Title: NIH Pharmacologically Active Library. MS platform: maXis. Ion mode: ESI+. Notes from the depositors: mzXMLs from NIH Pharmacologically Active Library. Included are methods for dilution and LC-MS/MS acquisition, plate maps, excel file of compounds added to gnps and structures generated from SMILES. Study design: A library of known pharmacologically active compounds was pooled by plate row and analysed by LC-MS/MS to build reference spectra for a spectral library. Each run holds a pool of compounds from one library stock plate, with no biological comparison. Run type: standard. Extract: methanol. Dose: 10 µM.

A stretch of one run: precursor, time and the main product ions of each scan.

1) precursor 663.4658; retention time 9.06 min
    251.048  7
    307.109  4
    327.076  32
    328.082  7
    363.168  5
    383.140  71
    384.146  14
    385.148  5
    439.203  62
    440.206  18
    441.216  5
    495.266  100
    496.268  51
    497.272  4
    551.327  68
    552.331  24
    553.333  5
    607.389  14
    608.385  6
    609.391  4

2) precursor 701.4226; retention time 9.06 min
    129.979  35
    140.953  39
    152.108  31
    158.959  32
    161.065  36
    163.148  30
    173.114  31
    208.939  33
    220.268  36
    221.158  39
    226.953  100
    231.163  42
    264.048  36
    313.190  34
    362.912  39
    403.143  32
    447.158  32
    479.253  30
    535.191  35
    583.978  34
    592.387  43
    615.447  32
    626.178  46
    640.896  32
    647.397  39
    649.429  33
    658.070  31
    672.407  46
    685.424  50
    695.281  36
    698.428  36
    698.492  51
    698.870  39
    698.987  73
    699.466  90
    699.503  47

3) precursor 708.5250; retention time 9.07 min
    175.131  9
    228.197  10
    307.105  22
    320.858  10
    327.079  25
    362.829  11
    365.191  9
    377.741  10
    378.229  10
    383.137  30
    384.202  10
    423.172  10
    439.091  11
    439.198  78
    440.199  32
    441.217  12
    445.724  10
    460.394  10
    495.264  100
    496.275  32
    498.276  15
    551.330  92
    552.330  33
    589.387  10
    605.411  11
    607.391  58
    608.385  33
    609.375  13
    663.458  17
    664.456  12
    670.442  11
    678.957  12
    687.467  11
    687.511  16
    688.508  11
    705.508  13

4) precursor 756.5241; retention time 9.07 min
    65.950  7
    94.066  49
    95.071  10
    123.131  7
    158.967  9
    226.950  8
    313.178  9
    331.148  8
    345.914  9
    356.225  7
    422.226  7
    423.773  9
    439.194  22
    440.199  8
    443.961  10
    495.267  7
    496.255  9
    497.271  8
    537.297  7
    553.386  12
    591.370  8
    649.536  8
    658.443  11
    684.012  8
    685.434  100
    686.436  87
    687.444  28
    688.444  11
    696.349  9
    697.338  7
    702.479  7
    711.379  12
    712.374  16
    713.380  21
    744.449  9
    753.507  9

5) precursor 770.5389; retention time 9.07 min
    106.080  5
    107.067  5
    108.082  100
    108.880  6
    109.081  19
    110.063  7
    124.078  6
    129.989  6
    158.965  11
    168.094  5
    206.109  6
    219.171  5
    226.950  15
    239.089  6
    268.836  6
    362.930  7
    370.228  6
    438.281  5
    439.189  6
    440.205  6
    441.256  5
    441.339  5
    462.519  6
    467.316  5
    486.838  7
    495.257  9
    495.290  6
    496.281  6
    551.317  7
    663.457  7
    664.437  7
    685.428  6
    686.456  11
    725.380  5
    728.355  7
    769.037  5

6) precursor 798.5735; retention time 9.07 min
    68.979  6
    95.045  6
    106.906  5
    108.086  7
    111.105  5
    118.009  6
    118.997  6
    120.048  8
    120.081  6
    133.982  6
    134.098  10
    136.023  7
    136.112  100
    137.109  31
    137.153  6
    198.963  6
    321.868  6
    439.198  9
    440.215  7
    468.216  6
    495.260  11
    551.316  7
    570.042  7
    591.394  6
    607.390  12
    663.442  6
    685.452  8
    686.463  6
    728.484  6
    737.434  6
    775.974  5
    778.537  7
    795.011  6
    795.547  9
    796.340  7
    796.528  7

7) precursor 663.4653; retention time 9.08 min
    147.117  7
    251.046  10
    307.106  7
    327.077  47
    328.081  12
    383.140  79
    384.142  15
    439.202  92
    440.205  25
    495.265  100
    496.268  35
    497.272  6
    551.326  46
    552.330  16
    553.337  4
    607.390  18
    608.397  9

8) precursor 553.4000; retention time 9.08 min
    115.089  9
    165.933  6
    172.112  7
    182.091  8
    183.105  9
    194.250  7
    225.088  7
    241.204  5
    253.879  6
    263.194  9
    264.211  5
    284.325  10
    288.958  5
    294.189  7
    296.227  6
    298.351  6
    299.349  6
    305.245  8
    310.992  7
    312.180  5
    313.181  100
    313.223  8
    314.186  17
    315.147  6
    315.177  16
    316.134  6
    326.174  8
    348.042  6
    349.242  5
    459.271  6
    510.121  5
    510.251  5
    511.358  6
    549.647  5
    550.165  5
    551.625  11

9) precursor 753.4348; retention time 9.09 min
    94.066  29
    101.056  5
    122.084  5
    158.964  5
    335.171  6
    353.678  5
    424.777  6
    426.666  6
    449.121  8
    477.477  6
    520.135  5
    544.768  5
    551.326  7
    553.394  8
    608.421  5
    612.433  5
    663.443  5
    685.235  5
    685.434  100
    686.437  77
    687.442  15
    688.450  6
    693.343  18
    694.346  11
    695.359  17
    696.351  7
    698.339  5
    709.381  49
    710.377  42
    711.375  43
    712.385  19
    713.353  5
    713.394  7
    721.404  5
    749.464  7
    750.167  5

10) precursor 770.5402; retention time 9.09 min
    66.012  8
    93.055  6
    107.077  7
    108.082  100
    109.079  36
    111.099  6
    158.962  9
    185.117  8
    192.865  5
    219.179  9
    226.944  9
    283.192  6
    289.101  6
    289.145  6
    438.976  6
    439.205  10
    450.222  8
    468.440  6
    553.312  6
    554.384  6
    607.373  9
    685.425  11
    701.415  8
    702.422  6
    716.143  5
    722.367  6
    727.390  10
    752.355  6
    767.561  6
    768.418  8
    768.827  6

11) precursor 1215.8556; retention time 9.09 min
    264.196  5
    265.972  5
    313.181  50
    314.182  11
    315.192  6
    362.939  5
    398.851  4
    509.991  5
    552.170  4
    553.386  100
    553.747  4
    554.389  19
    555.389  14
    556.391  12
    685.422  9
    686.418  4
    686.511  5
    901.680  5

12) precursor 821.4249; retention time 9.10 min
    78.091  7
    106.914  7
    143.068  13
    152.884  7
    155.055  7
    156.160  7
    157.059  10
    157.134  7
    158.096  66
    158.151  13
    158.962  8
    159.098  15
    160.109  10
    161.108  70
    162.122  11
    163.124  20
    219.185  7
    226.955  8
    303.128  8
    357.187  8
    375.034  9
    381.732  9
    461.795  8
    522.935  9
    553.036  8
    553.415  10
    603.248  7
    605.880  8
    664.344  9
    684.996  7
    685.433  100
    686.351  7
    686.431  64
    687.444  16
    733.504  7
    806.370  8

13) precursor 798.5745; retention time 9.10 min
    45.014  7
    63.053  5
    69.032  7
    76.025  5
    107.065  6
    120.078  5
    123.067  7
    131.160  5
    131.961  6
    132.105  6
    133.077  5
    134.098  15
    134.121  7
    136.057  7
    136.112  100
    137.004  6
    137.067  6
    137.110  45
    138.090  6
    139.053  6
    141.111  8
    226.951  6
    265.966  6
    320.851  6
    467.312  6
    498.905  6
    535.245  6
    552.334  7
    678.148  6
    685.438  7
    742.040  7
    794.932  5
    795.567  7
    796.789  7
    796.820  8
    797.072  7

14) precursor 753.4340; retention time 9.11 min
    94.064  15
    272.067  5
    334.090  5
    387.203  7
    390.205  5
    439.223  6
    473.146  5
    476.169  7
    487.195  6
    488.191  5
    493.664  5
    495.256  5
    535.313  5
    544.800  5
    607.393  7
    623.829  5
    647.412  10
    648.281  6
    653.332  5
    671.380  5
    685.434  100
    686.437  70
    687.433  10
    691.409  10
    693.341  15
    694.356  10
    695.354  6
    696.358  6
    707.419  5
    709.376  44
    710.383  43
    711.378  49
    712.380  23
    712.472  7
    713.359  12
    713.390  10

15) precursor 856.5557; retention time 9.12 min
    137.918  4
    190.149  4
    191.122  9
    192.179  7
    193.144  4
    193.172  4
    194.097  100
    195.098  17
    196.098  11
    393.246  4
    485.087  4
    685.435  10
    686.437  7
    853.585  6
    854.579  4

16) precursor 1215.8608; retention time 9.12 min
    106.951  9
    165.216  6
    226.953  12
    234.263  6
    262.717  7
    263.195  15
    265.972  7
    312.278  7
    312.872  6
    313.027  8
    313.180  83
    314.185  7
    315.188  11
    356.051  6
    356.251  7
    378.918  8
    403.235  7
    439.672  6
    465.910  7
    552.361  8
    553.389  100
    553.453  12
    554.391  42
    555.399  16
    556.448  9
    558.450  6
    608.445  6
    684.469  7
    685.439  11
    686.445  16
    702.399  6
    703.174  7
    862.386  6
    904.849  6
    923.310  7
    1058.197  7

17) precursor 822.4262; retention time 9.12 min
    60.078  8
    121.081  10
    141.146  10
    145.968  9
    151.911  7
    154.063  7
    155.139  7
    157.090  11
    158.097  36
    158.156  8
    159.102  21
    159.166  7
    160.106  10
    161.109  28
    162.127  31
    163.125  23
    164.085  8
    164.115  11
    164.145  13
    261.776  7
    326.918  7
    384.271  7
    415.026  7
    438.221  8
    465.231  8
    468.793  8
    545.349  9
    577.976  7
    617.339  7
    621.797  7
    685.433  100
    686.439  49
    687.452  12
    702.339  7
    716.361  6
    739.217  7

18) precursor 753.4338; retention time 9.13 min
    70.101  5
    87.955  5
    94.067  14
    255.226  5
    308.160  6
    331.136  5
    332.158  5
    363.174  5
    385.342  5
    387.201  6
    427.214  5
    439.207  8
    495.268  7
    607.392  9
    647.427  10
    648.438  5
    649.304  6
    685.435  100
    686.440  48
    687.442  15
    689.071  6
    691.925  5
    692.425  5
    692.898  6
    693.343  10
    694.357  8
    695.341  9
    704.338  6
    709.378  30
    710.384  29
    711.383  38
    712.375  18
    713.401  5
    722.379  5
    750.403  5
    751.508  7

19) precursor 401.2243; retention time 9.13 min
    98.964  36
    147.119  54
    169.970  38
    178.080  30
    186.131  44
    191.144  58
    192.148  62
    197.034  41
    210.037  31
    222.012  35
    226.012  34
    226.138  33
    230.061  62
    232.066  31
    234.029  32
    248.064  50
    251.050  33
    257.016  32
    258.071  32
    258.112  34
    263.056  32
    264.039  84
    271.103  30
    272.994  34
    274.050  30
    278.084  37
    280.083  61
    291.074  100
    311.028  32
    312.141  38
    325.154  34
    329.689  30
    352.677  48
    353.175  58
    353.672  31
    354.172  36

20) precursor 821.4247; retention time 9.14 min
    64.891  10
    97.921  14
    134.108  10
    140.056  10
    146.100  11
    155.055  26
    155.117  10
    156.076  9
    157.082  18
    157.147  12
    158.097  56
    161.106  40
    161.146  15
    162.126  19
    213.114  11
    233.113  11
    306.872  12
    312.349  10
    383.126  10
    387.204  14
    440.212  11
    527.356  10
    591.380  11
    595.273  11
    664.324  10
    666.244  12
    685.435  100
    686.342  16
    686.442  64
    687.446  33
    707.300  10
    728.350  10
    735.321  9
    748.338  10
    765.355  10
    819.252  11

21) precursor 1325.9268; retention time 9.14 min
    183.175  4
    226.956  9
    286.707  4
    307.104  5
    316.751  5
    322.872  5
    327.211  5
    339.096  5
    348.889  5
    352.882  5
    383.119  5
    383.137  5
    383.147  8
    401.096  5
    416.390  5
    439.200  14
    440.217  16
    461.899  5
    477.822  5
    485.242  5
    492.410  5
    495.264  64
    496.271  18
    497.270  12
    520.749  5
    551.327  87
    552.332  33
    553.320  11
    554.006  5
    580.037  5
    607.388  100
    608.391  30
    663.452  87
    664.461  69
    664.552  6
    665.451  11

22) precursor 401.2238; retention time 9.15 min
    135.076  20
    147.114  38
    158.096  21
    191.146  100
    192.153  20
    197.028  20
    208.037  29
    210.040  24
    212.058  21
    215.048  27
    222.017  61
    224.014  30
    226.009  20
    245.125  20
    246.020  35
    246.091  21
    253.098  33
    262.048  39
    264.032  43
    264.058  36
    266.026  23
    271.108  42
    278.083  47
    280.081  42
    291.076  31
    311.032  23
    325.131  22
    325.155  22
    329.049  30
    342.016  30
    345.158  22
    347.163  35
    353.669  49
    354.192  22
    362.089  23
    398.017  20

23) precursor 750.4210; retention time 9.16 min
    89.069  8
    90.094  8
    139.081  9
    147.127  8
    302.014  8
    334.072  8
    439.252  8
    441.283  11
    483.175  8
    487.744  8
    551.329  11
    552.180  9
    607.380  8
    647.416  37
    653.315  12
    656.328  9
    684.669  8
    685.434  84
    686.443  36
    687.456  9
    691.409  20
    691.482  8
    693.349  32
    693.436  10
    694.339  11
    695.348  12
    704.369  11
    705.320  9
    709.382  100
    710.303  8
    710.380  49
    711.377  58
    712.381  17
    713.382  18
    720.359  9
    721.384  9

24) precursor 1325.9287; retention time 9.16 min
    90.090  5
    226.953  12
    238.926  5
    327.077  5
    383.153  9
    397.993  5
    419.071  6
    430.804  5
    439.200  34
    439.874  5
    442.775  5
    486.681  5
    495.265  100
    495.396  6
    496.264  12
    497.276  10
    520.250  5
    549.126  5
    551.326  93
    552.328  29
    553.338  21
    553.397  7
    554.357  6
    569.169  5
    600.583  5
    607.391  83
    607.573  5
    608.397  44
    609.401  13
    610.398  5
    663.456  76
    664.330  5
    664.456  37
    665.453  31
    666.455  10
    992.696  5

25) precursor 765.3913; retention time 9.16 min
    108.082  47
    216.135  25
    236.927  32
    251.179  24
    358.780  25
    364.773  31
    415.047  26
    418.863  27
    431.205  25
    435.265  24
    438.785  28
    528.270  25
    552.163  34
    552.199  26
    554.840  22
    592.228  39
    607.395  23
    608.234  24
    608.383  25
    610.235  28
    610.269  22
    633.236  23
    648.288  30
    650.263  32
    664.304  54
    664.368  22
    664.484  24
    665.331  41
    667.272  29
    685.447  100
    686.423  24
    725.380  36
    726.363  34
    727.357  22
    763.402  25
    763.545  23

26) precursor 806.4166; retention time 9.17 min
    129.993  13
    142.115  12
    143.111  14
    147.092  23
    148.116  23
    189.089  12
    326.808  12
    420.107  13
    527.018  16
    534.211  13
    552.193  31
    556.351  13
    591.956  12
    592.227  20
    593.222  15
    603.259  12
    608.256  36
    609.236  12
    611.258  20
    632.244  15
    648.281  28
    648.345  19
    649.295  18
    650.284  22
    663.314  13
    664.318  100
    665.318  49
    666.307  35
    667.311  25
    668.310  12
    719.367  15
    721.368  13
    764.378  14
    765.383  41
    766.376  15
    768.376  14

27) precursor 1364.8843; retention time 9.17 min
    145.992  6
    158.966  6
    191.128  6
    200.945  5
    226.940  5
    286.016  5
    294.001  6
    295.077  6
    379.333  6
    388.851  7
    431.036  6
    439.212  6
    454.533  6
    495.249  7
    523.524  6
    551.327  15
    564.842  6
    583.835  6
    607.393  12
    607.504  5
    608.395  7
    608.432  6
    651.059  7
    663.455  26
    685.428  9
    685.462  10
    698.660  5
    701.409  100
    702.414  50
    703.408  35
    703.520  5
    704.424  12
    705.419  10
    705.542  6
    708.510  8
    1182.699  5

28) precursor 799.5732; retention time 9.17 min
    46.954  14
    87.099  11
    91.054  15
    107.077  11
    120.080  12
    121.046  11
    132.078  15
    135.103  15
    136.113  100
    137.109  43
    138.115  14
    226.959  15
    307.109  11
    308.883  18
    373.803  15
    479.211  15
    489.530  11
    495.272  12
    520.840  12
    560.414  12
    582.912  17
    587.867  11
    608.211  11
    623.860  12
    663.314  11
    663.366  13
    685.143  16
    685.424  17
    685.439  21
    686.447  19
    686.905  11
    687.463  11
    703.435  11
    755.356  12
    757.344  13
    795.164  15

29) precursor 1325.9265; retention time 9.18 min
    99.956  4
    226.947  4
    280.050  4
    309.128  5
    388.462  4
    389.231  5
    421.899  5
    431.995  5
    439.201  5
    469.906  4
    494.413  4
    495.179  4
    495.264  53
    496.270  54
    497.262  5
    497.277  10
    551.329  67
    552.332  34
    553.340  12
    607.390  80
    608.314  5
    608.395  23
    609.401  10
    610.402  5
    662.223  5
    663.452  100
    663.648  4
    664.459  31
    665.463  9
    685.453  6

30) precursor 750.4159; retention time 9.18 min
    175.110  9
    175.128  8
    297.819  9
    387.198  19
    417.251  10
    438.355  13
    473.148  11
    521.234  13
    552.321  14
    586.656  9
    591.357  9
    591.392  9
    647.414  18
    648.543  10
    650.374  9
    653.320  12
    655.330  11
    661.332  13
    665.318  9
    678.056  9
    679.782  9
    684.924  10
    685.433  100
    686.430  27
    691.415  17
    692.409  15
    692.896  13
    693.350  28
    694.349  10
    709.377  97
    710.214  9
    710.375  35
    711.377  58
    712.372  25
    712.386  26
    713.383  10

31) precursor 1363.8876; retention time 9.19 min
    296.872  5
    365.240  4
    426.737  4
    490.795  4
    495.270  6
    551.319  5
    565.850  5
    607.382  7
    619.310  5
    634.393  4
    663.452  9
    664.444  4
    700.055  5
    700.518  5
    701.407  100
    702.409  27
    702.577  4
    702.907  5
    703.412  33
    703.651  5
    704.409  7
    1236.536  4

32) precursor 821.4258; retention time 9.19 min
    115.078  26
    128.060  18
    129.137  19
    149.194  16
    157.084  29
    158.098  93
    158.958  20
    160.140  18
    161.107  51
    162.129  36
    163.125  41
    278.088  21
    278.862  23
    350.874  18
    474.140  19
    495.276  35
    506.129  21
    523.332  17
    537.431  20
    547.197  16
    550.204  17
    577.978  23
    607.342  26
    648.284  20
    664.309  20
    685.437  100
    685.596  19
    686.440  69
    686.608  16
    720.315  21
    733.311  18
    743.218  19
    748.371  19
    781.929  24
    782.355  30
    804.366  18

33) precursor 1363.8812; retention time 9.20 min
    551.327  5
    607.391  9
    663.451  4
    685.428  8
    686.450  4
    701.409  100
    702.409  54
    703.407  11
    704.402  8
    704.413  6

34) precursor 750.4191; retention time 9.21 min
    132.098  10
    211.125  10
    269.097  10
    329.049  10
    374.049  13
    423.179  10
    438.238  12
    494.740  12
    523.224  12
    551.310  10
    591.365  13
    607.387  14
    617.206  15
    623.034  14
    631.428  13
    647.402  16
    648.263  11
    648.424  30
    654.343  11
    685.433  62
    686.432  44
    686.539  12
    687.460  11
    691.422  24
    692.314  11
    693.357  18
    694.355  24
    695.341  15
    696.358  14
    697.352  11
    699.759  15
    709.373  100
    710.185  12
    710.379  40
    711.379  56
    720.367  15

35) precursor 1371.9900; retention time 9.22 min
    220.939  12
    227.952  12
    292.202  15
    305.085  12
    377.451  13
    409.019  10
    426.810  10
    439.222  13
    440.218  10
    448.961  13
    459.852  12
    495.263  29
    496.282  10
    496.335  13
    524.015  12
    551.328  73
    551.394  10
    552.338  11
    561.799  12
    578.503  10
    607.383  43
    608.399  29
    609.386  16
    663.454  100
    663.621  11
    664.455  62
    665.432  10
    665.465  25
    665.787  14
    666.461  18
    683.565  15
    703.417  15
    704.388  12
    708.511  41
    709.390  17
    709.494  12

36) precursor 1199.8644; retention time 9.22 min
    189.982  12
    218.111  7
    226.952  9
    236.900  9
    251.062  9
    295.703  10
    345.218  8
    349.897  10
    369.218  7
    369.784  9
    377.204  10
    397.826  9
    437.455  8
    511.786  8
    535.140  8
    537.390  100
    538.243  8
    538.395  39
    539.405  22
    540.281  9
    540.425  8
    541.334  9
    541.448  14
    541.573  8
    552.328  9
    663.462  8
    665.443  8
    685.436  48
    686.440  27
    687.455  11
    688.448  11
    691.450  8
    859.269  9
    1025.622  8
    1114.577  8
    1199.871  9

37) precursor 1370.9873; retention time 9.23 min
    158.101  8
    158.958  6
    265.051  6
    269.901  5
    273.220  7
    288.032  7
    293.121  5
    364.186  6
    365.943  5
    373.125  7
    461.388  8
    468.491  6
    495.257  15
    537.725  5
    544.043  6
    549.255  6
    551.332  24
    552.332  9
    553.315  5
    553.348  7
    607.385  21
    608.375  8
    608.401  11
    641.701  5
    663.452  100
    664.454  11
    664.641  6
    664.707  5
    685.396  5
    686.416  9
    702.425  5
    703.408  12
    704.404  9
    708.512  21
    709.525  5
    1007.503  5

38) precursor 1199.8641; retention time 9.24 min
    113.033  9
    142.134  8
    161.014  8
    174.930  7
    282.278  9
    300.113  9
    316.849  10
    368.311  8
    432.349  9
    445.189  7
    534.278  8
    535.364  7
    536.277  8
    536.332  7
    536.650  10
    537.079  8
    537.227  8
    537.390  100
    538.400  54
    538.454  8
    539.391  17
    540.392  11
    540.942  11
    541.428  8
    542.489  8
    543.514  9
    551.314  8
    552.324  8
    560.714  8
    665.451  9
    685.427  71
    686.313  12
    686.439  37
    687.429  21
    765.634  8
    1152.609  8

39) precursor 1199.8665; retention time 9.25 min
    129.986  9
    161.022  9
    226.952  10
    251.162  11
    313.130  11
    328.071  11
    328.803  11
    333.290  10
    358.919  8
    389.164  10
    461.137  10
    479.724  10
    510.782  9
    517.176  9
    535.927  11
    536.522  11
    536.619  9
    537.392  100
    537.560  12
    537.929  10
    538.396  27
    539.394  33
    539.439  8
    539.509  9
    540.415  10
    651.917  10
    652.648  9
    685.437  72
    686.437  46
    687.222  10
    687.438  12
    701.429  9
    703.470  8
    779.503  11
    820.476  9
    975.550  9

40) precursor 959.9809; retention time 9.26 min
    98.091  30
    154.078  24
    158.970  20
    182.078  27
    293.091  31
    293.135  25
    293.172  28
    294.138  21
    294.189  22
    296.169  20
    296.309  20
    297.152  23
    297.245  49
    298.121  29
    298.262  22
    299.211  27
    299.307  29
    300.206  42
    300.238  24
    301.139  24
    302.709  19
    350.202  26
    429.153  22
    532.721  22
    571.773  21
    628.406  25
    645.292  20
    649.794  21
    685.447  100
    686.424  37
    686.471  21
    758.372  21
    763.362  22
    768.407  22
    769.357  23
    939.376  23
